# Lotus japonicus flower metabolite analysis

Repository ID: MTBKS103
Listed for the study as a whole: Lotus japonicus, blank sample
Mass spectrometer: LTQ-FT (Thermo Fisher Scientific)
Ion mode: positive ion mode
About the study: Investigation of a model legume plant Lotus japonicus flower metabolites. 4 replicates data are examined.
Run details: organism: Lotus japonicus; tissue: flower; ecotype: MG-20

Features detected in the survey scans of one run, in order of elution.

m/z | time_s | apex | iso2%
249.206 | 2701 | 5.6e4 | -
266.233 | 2703 | 4.4e4 | -
437.193 | 2704 | 1.5e4 | -
328.227 | 2705 | 1.2e5 | -
328.233 | 2705 | 4.9e4 | -
460.269 | 2705 | 1.6e4 | -
478.292 | 2706 | 3.2e4 | -
271.188 | 2708 | 5.1e4 | -
305.157 | 2708 | 1.8e4 | -
266.233 | 2710 | 4.6e4 | -
294.264 | 2711 | 1.3e5 | -
284.207 | 2711 | 5.5e4 | -
229.140 | 2715 | 5.4e4 | -
294.264 | 2716 | 1.1e5 | -
249.206 | 2717 | 5.1e4 | -
217.105 | 2720 | 1.4e5 | -
820.506 | 2720 | 1.3e4 | -
239.148 | 2721 | 6.6e4 | -
207.158 | 2722 | 1.1e5 | -
324.206 | 2723 | 2.3e4 | -
217.104 | 2724 | 1.4e5 | -
252.217 | 2725 | 5.8e4 | -
261.131 | 2726 | 1.6e4 | -
344.229 | 2726 | 6.0e4 | -
284.207 | 2727 | 5.1e4 | -
295.267 | 2727 | 1.9e4 | -
329.237 | 2727 | 1.9e4 | -
283.174 | 2728 | 3.8e4 | -
285.208 | 2728 | 2.7e4 | -
337.235 | 2729 | 3.1e4 | -
250.210 | 2731 | 4.7e4 | -
294.264 | 2731 | 1.1e5 | -
266.233 | 2733 | 4.5e4 | -
250.210 | 2735 | 4.3e4 | -
404.337 | 2735 | 5.2e4 | -
376.306 | 2735 | 2.4e4 | -
249.206 | 2736 | 4.7e4 | -
381.261 | 2736 | 2.9e4 | -
229.141 | 2738 | 5.5e4 | -
266.233 | 2738 | 4.7e4 | -
